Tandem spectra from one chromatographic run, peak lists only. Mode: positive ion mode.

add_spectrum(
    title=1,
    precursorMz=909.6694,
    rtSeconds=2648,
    mzs=[133.086, 149.023, 157.123, 171.138, 173.060, 175.133, 199.169, 225.043, 227.201, 233.175, 255.232, 259.169, 283.263, 299.062, 307.263, 359.029, 361.193, 417.256, 443.271, 444.274, 521.315, 907.597],
    intensities=[11, 12, 6, 7, 4, 12, 15, 3, 100, 4, 16, 3, 9, 6, 9, 3, 8, 4, 12, 12, 10, 4]
)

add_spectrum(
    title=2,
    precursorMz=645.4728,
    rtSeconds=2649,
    mzs=[149.023, 157.122, 159.138, 175.133, 176.136, 227.200, 233.174, 256.263, 264.064, 291.216, 304.096, 307.262, 309.227, 323.257, 341.305, 362.140, 413.265, 447.293, 505.334, 563.375, 621.416, 643.467],
    intensities=[30, 39, 10, 100, 8, 18, 46, 7, 10, 9, 4, 21, 8, 4, 8, 4, 11, 15, 11, 18, 24, 18]
)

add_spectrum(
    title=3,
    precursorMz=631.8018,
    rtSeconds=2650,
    mzs=[133.086, 149.023, 157.122, 175.133, 176.136, 227.201, 228.204, 233.175, 264.065, 285.009, 287.006, 291.216, 299.061, 307.263, 355.070, 356.070, 357.068, 413.267, 447.293, 505.335, 563.378, 621.420],
    intensities=[19, 71, 38, 100, 10, 66, 39, 43, 9, 11, 9, 10, 12, 16, 11, 11, 14, 19, 11, 11, 11, 12]
)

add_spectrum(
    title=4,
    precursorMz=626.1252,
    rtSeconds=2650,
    mzs=[133.086, 149.023, 157.122, 167.034, 175.133, 223.063, 225.043, 227.201, 233.175, 255.231, 283.263, 285.009, 299.061, 307.100, 307.263, 355.070, 359.028, 383.886, 531.257, 532.261, 563.377, 621.417],
    intensities=[6, 27, 12, 4, 26, 6, 4, 100, 12, 3, 3, 11, 9, 3, 3, 17, 7, 4, 10, 4, 3, 3]
)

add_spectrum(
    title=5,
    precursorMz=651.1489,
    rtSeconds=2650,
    mzs=[149.023, 157.122, 159.138, 169.026, 171.138, 175.076, 175.133, 176.136, 177.112, 199.169, 227.200, 233.175, 255.232, 264.066, 291.216, 307.263, 309.279, 359.028, 362.139, 383.886, 563.377, 621.419],
    intensities=[25, 42, 10, 8, 15, 7, 100, 10, 6, 8, 29, 42, 6, 9, 9, 15, 8, 7, 9, 7, 6, 8]
)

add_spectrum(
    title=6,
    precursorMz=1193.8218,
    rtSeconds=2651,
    mzs=[87.045, 89.060, 105.034, 113.060, 133.086, 149.023, 150.027, 171.005, 189.016, 301.141, 302.144, 413.266, 414.269, 415.273],
    intensities=[2, 6, 3, 12, 3, 16, 5, 9, 11, 43, 7, 100, 26, 2]
)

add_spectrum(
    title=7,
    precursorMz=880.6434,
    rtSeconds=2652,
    mzs=[133.086, 149.023, 157.122, 175.133, 225.185, 227.201, 228.204, 241.180, 249.066, 255.232, 266.959, 299.062, 305.130, 307.263, 357.209, 361.193, 362.196, 363.200, 417.255, 418.258, 473.318, 474.322],
    intensities=[6, 14, 3, 6, 3, 42, 5, 5, 3, 3, 7, 3, 9, 5, 2, 100, 25, 3, 55, 17, 12, 5]
)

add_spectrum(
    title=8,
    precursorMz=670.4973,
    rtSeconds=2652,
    mzs=[149.023, 157.122, 167.056, 175.133, 223.063, 225.043, 227.200, 233.175, 239.094, 285.009, 286.009, 299.061, 300.062, 307.263, 355.069, 356.070, 357.068, 359.028, 360.029, 361.026, 563.376, 621.417],
    intensities=[13, 14, 7, 36, 5, 8, 100, 18, 6, 18, 6, 17, 5, 7, 21, 8, 4, 20, 12, 11, 5, 5]
)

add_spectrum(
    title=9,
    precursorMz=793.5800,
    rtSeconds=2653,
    mzs=[111.044, 113.060, 115.076, 117.091, 127.112, 129.055, 133.086, 147.065, 149.023, 150.027, 157.122, 167.034, 175.133, 227.201, 233.175, 255.232, 307.263, 357.209, 477.210, 478.214, 507.291, 517.275],
    intensities=[7, 24, 86, 97, 9, 12, 19, 9, 100, 8, 26, 13, 55, 23, 21, 10, 13, 7, 19, 9, 8, 8]
)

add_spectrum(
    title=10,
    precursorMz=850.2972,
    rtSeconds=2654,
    mzs=[219.175, 223.063, 225.043, 227.200, 233.175, 265.961, 285.009, 299.062, 307.263, 323.258, 339.198, 355.070, 357.209, 358.210, 359.028, 361.193, 375.220, 417.257, 505.224, 506.228, 847.604, 848.606],
    intensities=[19, 25, 21, 78, 34, 12, 34, 66, 37, 20, 26, 85, 100, 30, 50, 16, 25, 14, 31, 16, 19, 75]
)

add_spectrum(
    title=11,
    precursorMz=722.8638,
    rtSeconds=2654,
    mzs=[157.122, 159.138, 171.138, 175.133, 176.137, 195.084, 199.169, 227.201, 233.175, 255.232, 307.263, 311.294, 312.298, 389.160, 390.166, 393.297, 413.266, 447.293, 462.188, 505.334, 621.419, 679.462],
    intensities=[38, 10, 20, 100, 10, 12, 28, 54, 48, 25, 20, 61, 15, 24, 25, 14, 37, 11, 20, 11, 13, 11]
)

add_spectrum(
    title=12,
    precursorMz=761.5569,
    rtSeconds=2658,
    mzs=[157.122, 171.138, 175.133, 184.073, 219.174, 227.201, 228.204, 233.175, 299.061, 307.263, 308.267, 329.178, 341.305, 355.070, 359.028, 393.297, 418.994, 447.292, 563.380, 621.417, 679.460, 737.502],
    intensities=[10, 4, 26, 8, 4, 55, 9, 13, 8, 19, 4, 5, 5, 5, 5, 100, 4, 5, 5, 5, 6, 6]
)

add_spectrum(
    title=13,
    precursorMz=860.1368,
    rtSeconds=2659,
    mzs=[121.102, 133.086, 149.023, 157.122, 173.060, 175.133, 219.174, 227.201, 228.204, 233.175, 299.062, 305.129, 307.263, 341.304, 357.208, 361.193, 362.196, 417.255, 418.258, 426.373, 473.318, 474.321],
    intensities=[5, 21, 34, 14, 6, 29, 5, 14, 6, 9, 7, 9, 19, 5, 6, 100, 19, 62, 13, 6, 15, 5]
)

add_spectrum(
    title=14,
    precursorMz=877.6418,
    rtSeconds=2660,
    mzs=[219.101, 219.174, 225.042, 227.201, 233.174, 259.169, 299.061, 307.262, 323.258, 339.199, 355.069, 357.210, 359.029, 361.193, 375.214, 377.188, 378.190, 417.255, 433.250, 473.317, 505.224, 531.256],
    intensities=[12, 8, 10, 23, 12, 20, 16, 27, 9, 10, 9, 30, 10, 100, 15, 35, 8, 88, 22, 32, 9, 8]
)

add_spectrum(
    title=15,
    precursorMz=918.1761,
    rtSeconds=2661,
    mzs=[133.086, 149.023, 157.122, 173.060, 175.133, 203.107, 204.110, 219.174, 227.201, 228.203, 233.175, 259.169, 260.173, 261.176, 299.061, 307.263, 323.259, 357.208, 361.191, 457.287, 513.350, 530.422],
    intensities=[14, 13, 8, 6, 13, 17, 5, 4, 21, 5, 5, 100, 34, 5, 5, 11, 4, 5, 6, 21, 7, 6]
)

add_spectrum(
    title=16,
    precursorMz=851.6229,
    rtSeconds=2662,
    mzs=[133.086, 149.023, 157.122, 167.034, 167.056, 175.133, 199.169, 223.063, 225.043, 227.200, 233.175, 241.180, 285.010, 299.061, 300.063, 307.263, 355.070, 356.070, 357.209, 359.028, 360.029, 495.300],
    intensities=[31, 100, 27, 15, 14, 49, 23, 22, 21, 85, 17, 14, 32, 52, 13, 23, 51, 18, 13, 44, 12, 19]
)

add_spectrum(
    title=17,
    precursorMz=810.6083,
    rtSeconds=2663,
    mzs=[113.060, 115.076, 117.091, 127.112, 133.086, 149.023, 157.122, 159.138, 167.034, 175.133, 227.200, 228.204, 233.175, 307.263, 393.297, 394.301, 407.332, 433.182, 441.297, 505.336, 621.420, 737.503],
    intensities=[18, 66, 76, 22, 17, 100, 24, 6, 9, 51, 60, 9, 21, 13, 26, 6, 10, 6, 12, 6, 6, 7]
)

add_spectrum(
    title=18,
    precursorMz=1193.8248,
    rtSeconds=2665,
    mzs=[87.045, 89.060, 95.086, 105.034, 113.060, 133.086, 149.023, 150.027, 167.034, 171.005, 189.016, 301.141, 302.144, 413.266, 414.269, 415.272],
    intensities=[3, 8, 3, 4, 15, 3, 21, 5, 2, 8, 11, 41, 7, 100, 23, 2]
)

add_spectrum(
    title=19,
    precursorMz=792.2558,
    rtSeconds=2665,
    mzs=[167.034, 175.133, 176.136, 184.073, 227.201, 233.175, 255.232, 291.216, 299.061, 307.263, 363.941, 449.215, 477.209, 478.213, 507.294, 517.277, 518.280, 534.279, 562.310, 621.418, 679.461, 737.503],
    intensities=[16, 100, 10, 19, 59, 51, 9, 11, 10, 31, 11, 17, 54, 23, 19, 21, 9, 17, 9, 10, 12, 11]
)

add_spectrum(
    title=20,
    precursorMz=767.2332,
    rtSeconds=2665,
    mzs=[159.138, 167.034, 168.037, 171.138, 173.059, 175.133, 176.137, 185.081, 199.169, 227.201, 233.175, 255.232, 291.214, 299.061, 307.263, 311.295, 323.257, 341.305, 413.267, 416.148, 429.233, 765.504],
    intensities=[8, 100, 10, 11, 9, 88, 10, 18, 18, 43, 43, 14, 10, 9, 39, 10, 7, 13, 8, 14, 13, 8]
)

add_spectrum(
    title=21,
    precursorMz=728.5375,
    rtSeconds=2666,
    mzs=[157.122, 175.133, 219.174, 227.200, 233.175, 291.216, 299.061, 307.263, 338.342, 339.344, 389.251, 447.293, 449.214, 477.210, 478.214, 505.336, 507.291, 517.277, 534.278, 563.378, 621.419, 679.459],
    intensities=[37, 100, 13, 45, 50, 11, 14, 50, 59, 12, 14, 14, 24, 66, 26, 14, 22, 24, 16, 15, 17, 16]
)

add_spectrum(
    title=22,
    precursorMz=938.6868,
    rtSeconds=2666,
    mzs=[133.086, 149.023, 157.122, 171.138, 173.060, 175.133, 195.083, 199.169, 221.961, 225.042, 227.200, 239.971, 266.959, 299.061, 307.263, 309.279, 310.283, 358.196, 359.028, 389.161, 430.218, 531.256],
    intensities=[39, 57, 15, 100, 19, 32, 30, 30, 25, 20, 82, 25, 21, 21, 33, 98, 24, 47, 18, 23, 50, 22]
)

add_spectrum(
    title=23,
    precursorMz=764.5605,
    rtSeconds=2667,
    mzs=[108.086, 109.102, 113.060, 115.076, 116.079, 117.091, 118.095, 133.086, 149.023, 150.027, 157.122, 167.034, 175.133, 184.073, 227.200, 233.175, 307.263, 393.297, 394.301],
    intensities=[4, 3, 10, 32, 2, 36, 3, 7, 100, 3, 8, 15, 15, 2, 5, 5, 5, 14, 4]
)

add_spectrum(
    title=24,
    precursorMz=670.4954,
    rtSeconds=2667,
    mzs=[149.023, 157.122, 167.056, 175.133, 223.063, 225.043, 227.201, 228.204, 233.175, 239.095, 285.009, 286.010, 299.062, 300.062, 307.263, 355.070, 356.070, 357.068, 359.028, 360.029, 361.026, 447.293],
    intensities=[12, 11, 5, 32, 4, 7, 100, 10, 16, 5, 17, 6, 17, 4, 5, 20, 7, 4, 17, 9, 8, 4]
)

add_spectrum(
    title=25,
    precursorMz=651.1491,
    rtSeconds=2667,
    mzs=[149.023, 157.122, 159.138, 169.026, 171.138, 175.133, 176.136, 227.201, 228.204, 233.175, 234.178, 264.065, 285.009, 291.216, 299.062, 307.263, 309.279, 355.069, 359.028, 362.140, 383.886, 621.418],
    intensities=[11, 17, 4, 3, 6, 38, 4, 100, 19, 18, 3, 3, 3, 4, 3, 6, 3, 3, 3, 4, 5, 2]
)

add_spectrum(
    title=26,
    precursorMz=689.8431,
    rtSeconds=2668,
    mzs=[149.023, 157.122, 159.138, 175.133, 176.136, 227.201, 233.175, 255.232, 264.065, 291.216, 299.061, 301.142, 307.263, 309.279, 357.207, 359.028, 362.139, 413.267, 447.291, 505.335, 573.243, 679.460],
    intensities=[55, 39, 10, 100, 10, 28, 44, 19, 9, 11, 10, 10, 15, 7, 8, 7, 7, 12, 7, 7, 10, 9]
)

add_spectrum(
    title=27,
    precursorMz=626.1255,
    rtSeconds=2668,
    mzs=[133.086, 149.023, 150.027, 157.122, 167.034, 175.133, 223.063, 225.043, 227.200, 233.175, 255.232, 283.262, 285.009, 299.061, 355.070, 359.028, 362.140, 505.336, 531.256, 532.262, 563.379, 621.420],
    intensities=[4, 26, 2, 9, 4, 19, 6, 4, 100, 9, 3, 3, 11, 8, 18, 6, 2, 2, 6, 3, 3, 3]
)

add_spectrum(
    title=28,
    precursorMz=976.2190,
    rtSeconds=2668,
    mzs=[135.117, 149.023, 157.122, 173.059, 175.075, 175.133, 177.112, 195.082, 225.042, 227.200, 228.203, 233.174, 259.170, 299.061, 307.263, 323.257, 357.207, 359.027, 361.192, 484.173, 531.258, 649.515],
    intensities=[22, 100, 34, 42, 20, 48, 21, 18, 18, 57, 23, 22, 41, 33, 52, 17, 24, 23, 27, 20, 48, 18]
)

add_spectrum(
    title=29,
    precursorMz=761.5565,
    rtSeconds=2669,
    mzs=[157.122, 171.138, 175.133, 184.073, 219.174, 227.201, 228.204, 233.175, 299.062, 307.263, 311.294, 323.258, 329.178, 355.070, 359.028, 393.297, 418.995, 447.293, 563.382, 621.418, 679.464, 737.499],
    intensities=[12, 7, 36, 13, 8, 65, 12, 15, 10, 21, 7, 6, 7, 7, 8, 100, 6, 6, 6, 5, 6, 7]
)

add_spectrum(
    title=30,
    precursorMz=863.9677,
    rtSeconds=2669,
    mzs=[219.175, 227.200, 233.174, 259.169, 299.062, 307.263, 323.257, 357.208, 359.029, 361.192, 362.195, 391.336, 409.346, 410.348, 411.361, 412.364, 417.255, 418.259, 440.409, 441.413, 495.300, 861.572],
    intensities=[12, 100, 22, 10, 16, 44, 13, 10, 15, 30, 12, 20, 23, 12, 66, 15, 15, 11, 37, 17, 37, 70]
)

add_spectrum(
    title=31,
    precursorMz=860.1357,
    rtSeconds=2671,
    mzs=[121.102, 133.086, 135.117, 149.023, 157.122, 173.060, 175.133, 227.201, 228.204, 233.175, 299.061, 307.263, 339.326, 361.193, 362.195, 407.331, 411.362, 417.255, 418.259, 440.410, 441.297, 467.372],
    intensities=[12, 53, 12, 100, 36, 16, 65, 49, 21, 22, 17, 46, 17, 73, 14, 14, 18, 43, 13, 20, 13, 19]
)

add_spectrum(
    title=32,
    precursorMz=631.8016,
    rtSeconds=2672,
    mzs=[133.086, 149.023, 157.122, 159.138, 175.133, 176.136, 199.169, 227.201, 228.204, 233.175, 244.263, 264.065, 299.062, 307.263, 357.068, 362.139, 389.250, 413.267, 447.293, 505.335, 563.378, 621.418],
    intensities=[23, 55, 40, 8, 100, 9, 8, 52, 24, 43, 8, 10, 8, 13, 12, 12, 8, 17, 9, 10, 9, 10]
)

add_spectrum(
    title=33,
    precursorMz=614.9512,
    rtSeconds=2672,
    mzs=[175.133, 223.064, 224.064, 225.043, 227.201, 228.204, 233.175, 264.065, 285.009, 287.007, 299.061, 300.062, 301.059, 302.060, 307.263, 355.070, 356.070, 357.068, 358.068, 362.138, 413.267, 613.339],
    intensities=[73, 22, 10, 19, 100, 24, 36, 10, 14, 10, 74, 55, 45, 10, 14, 31, 33, 33, 10, 10, 11, 17]
)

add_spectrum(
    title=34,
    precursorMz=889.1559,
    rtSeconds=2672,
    mzs=[133.086, 149.023, 157.122, 167.055, 173.060, 175.075, 175.133, 219.174, 225.043, 227.201, 228.204, 233.175, 259.169, 285.010, 299.062, 307.263, 323.257, 359.028, 443.272, 444.276, 521.318, 531.261],
    intensities=[60, 97, 33, 13, 24, 15, 67, 14, 24, 100, 43, 32, 23, 22, 29, 45, 14, 31, 30, 21, 16, 14]
)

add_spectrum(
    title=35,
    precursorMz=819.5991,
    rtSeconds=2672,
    mzs=[171.138, 175.133, 225.042, 225.185, 227.201, 233.175, 285.009, 299.061, 301.141, 307.263, 317.136, 355.069, 359.028, 393.297, 427.245, 428.248, 429.261, 430.264, 449.339, 450.343, 795.544, 817.544],
    intensities=[15, 62, 11, 21, 100, 31, 15, 20, 22, 35, 10, 15, 18, 22, 51, 20, 78, 20, 35, 12, 11, 44]
)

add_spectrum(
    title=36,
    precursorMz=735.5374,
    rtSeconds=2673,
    mzs=[105.034, 108.086, 109.102, 113.060, 115.076, 116.079, 117.091, 118.095, 123.117, 133.086, 149.023, 157.122, 167.034, 171.138, 174.992, 175.133, 184.074, 227.201, 233.175, 255.232, 307.263, 341.304],
    intensities=[6, 10, 8, 19, 86, 6, 100, 8, 5, 15, 42, 21, 5, 6, 8, 36, 5, 12, 11, 6, 9, 7]
)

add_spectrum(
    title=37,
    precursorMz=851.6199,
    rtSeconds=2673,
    mzs=[121.102, 133.086, 149.023, 157.122, 167.034, 173.060, 175.133, 199.169, 219.174, 223.063, 225.043, 225.185, 227.200, 233.175, 241.180, 285.009, 299.061, 307.263, 355.070, 356.071, 357.209, 359.028],
    intensities=[7, 26, 60, 17, 7, 7, 32, 33, 7, 9, 11, 9, 100, 12, 19, 17, 26, 18, 27, 7, 8, 22]
)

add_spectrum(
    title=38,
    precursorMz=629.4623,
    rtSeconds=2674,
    mzs=[175.133, 223.064, 225.043, 227.201, 228.204, 233.175, 285.009, 286.010, 291.217, 299.061, 300.062, 307.263, 355.070, 356.070, 357.068, 359.028, 360.029, 413.266, 531.257, 532.260, 563.376, 621.419],
    intensities=[25, 8, 4, 100, 18, 13, 12, 4, 2, 10, 4, 4, 22, 9, 7, 8, 3, 8, 5, 3, 3, 3]
)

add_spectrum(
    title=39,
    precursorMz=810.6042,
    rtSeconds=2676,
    mzs=[113.060, 115.076, 117.091, 127.112, 129.055, 133.086, 149.023, 150.027, 157.122, 167.034, 175.133, 199.169, 225.185, 227.200, 228.204, 233.175, 241.180, 299.061, 307.263, 393.297, 441.297, 531.255],
    intensities=[16, 40, 46, 11, 3, 13, 61, 3, 16, 6, 30, 4, 5, 100, 13, 13, 7, 3, 9, 14, 6, 3]
)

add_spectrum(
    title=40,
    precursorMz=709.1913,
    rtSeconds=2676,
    mzs=[149.023, 157.122, 159.138, 173.117, 175.133, 176.137, 177.113, 199.170, 227.201, 228.204, 233.175, 255.232, 264.065, 291.217, 307.263, 362.139, 413.267, 531.257],
    intensities=[9, 12, 3, 2, 30, 3, 2, 3, 100, 10, 16, 4, 2, 3, 8, 2, 4, 2]
)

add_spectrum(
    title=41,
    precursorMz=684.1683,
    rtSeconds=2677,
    mzs=[149.023, 157.122, 167.055, 175.133, 223.063, 225.043, 227.200, 233.175, 239.094, 255.232, 285.009, 299.061, 307.263, 312.326, 355.070, 359.028, 360.029, 447.293, 531.257, 563.376, 621.417, 679.458],
    intensities=[85, 39, 13, 100, 14, 23, 41, 47, 11, 15, 30, 25, 18, 10, 26, 69, 19, 11, 28, 12, 11, 13]
)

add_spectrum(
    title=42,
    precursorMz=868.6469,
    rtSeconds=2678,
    mzs=[133.086, 149.023, 157.122, 171.138, 175.133, 199.169, 227.201, 228.204, 233.174, 255.232, 283.263, 284.266, 307.263],
    intensities=[3, 5, 3, 8, 5, 9, 100, 15, 2, 10, 11, 3, 3]
)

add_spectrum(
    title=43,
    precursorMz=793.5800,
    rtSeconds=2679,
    mzs=[113.060, 115.076, 117.091, 127.112, 129.055, 133.086, 147.065, 149.023, 150.027, 157.122, 167.034, 175.133, 184.073, 225.185, 227.201, 228.204, 233.175, 241.180, 307.263, 477.209, 478.212, 517.277],
    intensities=[12, 36, 39, 4, 5, 10, 4, 38, 3, 11, 4, 21, 4, 10, 100, 11, 8, 13, 7, 10, 4, 4]
)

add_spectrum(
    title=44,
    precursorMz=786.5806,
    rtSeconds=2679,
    mzs=[175.133, 184.073, 227.200, 228.204, 233.175, 299.061, 301.141, 307.263, 311.294, 323.258, 336.174, 393.297, 394.301, 395.307, 413.267, 414.270, 415.271, 447.294, 505.335, 621.420, 679.460, 737.505],
    intensities=[91, 22, 72, 13, 46, 16, 17, 42, 12, 20, 10, 94, 100, 32, 44, 53, 11, 10, 10, 11, 10, 11]
)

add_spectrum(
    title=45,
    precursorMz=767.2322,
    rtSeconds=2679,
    mzs=[167.034, 171.138, 173.059, 175.133, 176.136, 185.081, 199.169, 227.201, 228.204, 233.175, 255.232, 264.065, 291.218, 299.061, 307.263, 308.267, 309.278, 311.294, 341.305, 531.257, 702.292, 703.293],
    intensities=[76, 14, 11, 100, 10, 17, 23, 85, 12, 49, 14, 9, 9, 12, 38, 10, 10, 10, 11, 13, 12, 10]
)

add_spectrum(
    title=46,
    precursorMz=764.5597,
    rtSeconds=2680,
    mzs=[108.086, 109.102, 113.060, 115.076, 116.079, 117.091, 118.095, 121.101, 133.086, 149.023, 157.122, 167.034, 175.133, 184.073, 227.200, 233.174, 299.062, 307.263, 393.297, 394.301, 531.255, 702.291],
    intensities=[6, 5, 16, 48, 4, 58, 4, 3, 12, 100, 14, 15, 21, 4, 13, 6, 3, 8, 24, 7, 2, 3]
)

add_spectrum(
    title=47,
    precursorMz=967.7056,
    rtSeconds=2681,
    mzs=[135.117, 149.023, 163.039, 173.060, 175.133, 177.164, 203.107, 219.101, 219.174, 227.200, 237.111, 259.169, 259.242, 260.173, 299.061, 307.262, 335.072, 359.028, 393.298, 513.302, 531.259, 532.262],
    intensities=[4, 15, 4, 4, 6, 7, 14, 7, 9, 7, 4, 100, 5, 21, 7, 8, 4, 4, 5, 6, 6, 4]
)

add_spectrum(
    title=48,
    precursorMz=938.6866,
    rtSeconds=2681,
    mzs=[133.086, 149.023, 157.122, 171.138, 173.059, 175.133, 195.084, 199.169, 221.961, 225.043, 227.200, 228.204, 239.971, 259.170, 266.959, 299.061, 307.263, 309.279, 310.282, 358.196, 430.218, 531.258],
    intensities=[32, 26, 12, 74, 13, 17, 17, 56, 17, 11, 100, 13, 13, 11, 12, 15, 26, 78, 18, 15, 18, 23]
)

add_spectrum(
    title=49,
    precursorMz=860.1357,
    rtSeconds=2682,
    mzs=[121.101, 133.086, 149.023, 157.122, 167.034, 173.060, 175.133, 177.112, 227.200, 228.204, 233.175, 259.170, 266.958, 299.061, 307.263, 323.258, 361.192, 391.337, 409.346, 411.362, 440.410, 679.464],
    intensities=[14, 55, 100, 39, 11, 16, 74, 11, 51, 12, 22, 12, 12, 17, 41, 11, 15, 11, 11, 25, 26, 11]
)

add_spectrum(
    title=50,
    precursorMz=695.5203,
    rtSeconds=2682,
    mzs=[149.023, 157.086, 157.122, 171.138, 175.133, 176.136, 199.169, 213.185, 227.200, 228.204, 233.175, 255.232, 291.216, 305.295, 307.263, 389.251, 413.266, 447.293, 505.335, 563.376, 621.419, 679.460],
    intensities=[56, 12, 39, 14, 100, 10, 12, 26, 93, 14, 51, 11, 12, 11, 16, 14, 13, 17, 17, 17, 15, 17]
)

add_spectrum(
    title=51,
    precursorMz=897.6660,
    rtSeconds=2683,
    mzs=[133.086, 149.023, 157.122, 173.060, 175.133, 199.169, 221.961, 227.200, 228.204, 233.174, 239.971, 265.062, 299.061, 307.263, 321.125, 359.028, 375.210, 377.187, 378.191, 433.250, 434.254, 489.313],
    intensities=[12, 18, 8, 4, 17, 5, 7, 40, 4, 6, 8, 4, 6, 9, 18, 6, 4, 100, 26, 38, 14, 6]
)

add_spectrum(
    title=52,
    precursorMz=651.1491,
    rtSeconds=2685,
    mzs=[149.023, 157.122, 159.138, 169.026, 171.138, 175.133, 176.136, 213.185, 227.201, 228.204, 229.206, 233.175, 264.065, 285.009, 291.216, 307.263, 309.278, 362.139, 383.886, 531.256, 621.421],
    intensities=[8, 10, 2, 2, 4, 23, 3, 9, 100, 20, 2, 11, 2, 2, 2, 4, 3, 3, 3, 3, 2]
)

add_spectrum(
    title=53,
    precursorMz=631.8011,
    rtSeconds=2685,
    mzs=[133.086, 149.023, 157.122, 159.138, 175.133, 176.136, 213.185, 227.201, 228.204, 233.175, 244.264, 264.065, 299.062, 307.263, 312.327, 357.068, 362.139, 413.266, 447.294, 505.336, 563.378, 621.419],
    intensities=[21, 62, 41, 10, 100, 10, 20, 66, 26, 41, 11, 9, 10, 13, 9, 11, 9, 18, 10, 10, 10, 10]
)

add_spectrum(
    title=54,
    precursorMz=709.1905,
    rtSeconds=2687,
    mzs=[149.023, 157.122, 159.138, 175.133, 176.136, 197.154, 199.170, 227.200, 228.204, 233.174, 234.178, 251.185, 255.232, 256.235, 264.065, 291.216, 299.061, 307.263, 312.326, 362.139, 413.267, 531.256],
    intensities=[18, 28, 7, 75, 8, 5, 5, 100, 12, 33, 5, 5, 10, 5, 6, 8, 5, 18, 9, 6, 5, 6]
)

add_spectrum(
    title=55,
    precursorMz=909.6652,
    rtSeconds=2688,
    mzs=[130.159, 133.086, 149.023, 157.122, 171.138, 172.141, 173.059, 175.133, 227.200, 233.175, 283.263, 299.061, 307.263, 309.279, 310.282, 387.208, 391.203, 416.147, 443.271, 444.274, 445.275, 521.315],
    intensities=[9, 12, 10, 6, 100, 7, 4, 10, 22, 4, 19, 6, 9, 97, 14, 4, 5, 4, 19, 17, 4, 16]
)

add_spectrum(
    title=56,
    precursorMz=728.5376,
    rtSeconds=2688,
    mzs=[157.122, 175.133, 227.200, 233.174, 255.232, 307.263, 312.326, 338.341, 449.214, 450.218, 463.229, 477.209, 478.213, 491.260, 506.280, 507.292, 517.277, 518.280, 533.270, 534.278, 537.251, 679.460],
    intensities=[18, 46, 15, 26, 7, 21, 100, 20, 20, 7, 7, 60, 22, 9, 8, 20, 22, 7, 7, 14, 7, 7]
)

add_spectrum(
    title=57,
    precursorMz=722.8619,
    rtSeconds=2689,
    mzs=[149.023, 157.122, 171.138, 175.133, 195.084, 199.169, 227.201, 233.175, 255.232, 301.141, 307.263, 312.326, 313.329, 314.269, 328.284, 389.160, 390.166, 413.266, 462.189, 563.378, 621.419, 679.461],
    intensities=[13, 15, 5, 34, 4, 6, 14, 15, 4, 23, 9, 9, 5, 4, 4, 6, 5, 100, 6, 5, 4, 4]
)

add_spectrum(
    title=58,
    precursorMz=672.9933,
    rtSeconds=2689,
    mzs=[223.063, 225.043, 227.201, 228.204, 233.175, 285.009, 286.010, 287.007, 291.216, 299.061, 300.062, 301.060, 307.263, 312.326, 313.329, 355.070, 356.070, 357.069, 359.027, 361.026, 415.036, 670.956],
    intensities=[3, 3, 100, 17, 15, 5, 3, 3, 3, 8, 3, 3, 7, 11, 4, 7, 7, 5, 4, 4, 3, 3]
)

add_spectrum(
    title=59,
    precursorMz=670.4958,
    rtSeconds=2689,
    mzs=[149.023, 157.122, 167.056, 175.133, 225.043, 227.200, 228.204, 233.175, 239.095, 285.009, 286.009, 299.061, 300.061, 307.263, 312.326, 313.329, 355.070, 356.070, 359.028, 360.029, 361.026, 531.256],
    intensities=[12, 11, 5, 29, 8, 100, 13, 13, 6, 17, 5, 16, 5, 5, 21, 5, 19, 7, 16, 9, 9, 5]
)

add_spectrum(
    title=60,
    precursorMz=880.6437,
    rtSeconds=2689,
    mzs=[133.086, 149.023, 157.122, 167.056, 173.060, 175.133, 199.169, 225.042, 227.200, 233.174, 255.232, 265.961, 266.958, 283.263, 299.061, 307.263, 308.267, 359.027, 361.193, 417.255, 862.697, 863.699],
    intensities=[57, 76, 29, 12, 16, 48, 14, 16, 100, 17, 12, 16, 77, 14, 23, 40, 12, 12, 51, 31, 30, 18]
)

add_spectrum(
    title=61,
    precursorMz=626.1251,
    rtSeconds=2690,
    mzs=[133.086, 149.023, 157.122, 167.034, 175.133, 223.064, 225.043, 227.201, 233.175, 255.231, 283.263, 285.009, 299.061, 312.326, 313.329, 314.332, 355.070, 359.028, 383.886, 531.256, 532.261, 621.418],
    intensities=[4, 23, 10, 3, 19, 4, 3, 70, 9, 3, 3, 8, 6, 100, 40, 6, 12, 5, 3, 9, 3, 3]
)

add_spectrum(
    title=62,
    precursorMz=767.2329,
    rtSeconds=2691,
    mzs=[159.138, 167.034, 171.138, 175.133, 176.136, 185.081, 199.169, 227.201, 228.204, 233.175, 234.178, 255.232, 291.214, 299.061, 307.263, 311.294, 312.326, 323.259, 472.235, 531.258, 702.295, 765.493],
    intensities=[6, 39, 8, 68, 8, 13, 13, 100, 15, 36, 6, 8, 7, 7, 25, 6, 24, 6, 6, 8, 7, 6]
)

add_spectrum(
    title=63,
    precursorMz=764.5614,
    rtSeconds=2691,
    mzs=[107.086, 108.086, 109.102, 113.060, 115.076, 116.079, 117.091, 118.095, 121.101, 133.086, 149.023, 157.122, 167.034, 175.133, 184.073, 227.200, 233.174, 307.263, 312.326, 393.297, 394.301, 472.234],
    intensities=[5, 12, 8, 23, 85, 6, 100, 7, 4, 16, 97, 24, 14, 38, 8, 40, 9, 9, 5, 15, 6, 12]
)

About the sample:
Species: Theonella swinhoei
Instrument: Q Exactive
This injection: strain: yellow chemotype
Study: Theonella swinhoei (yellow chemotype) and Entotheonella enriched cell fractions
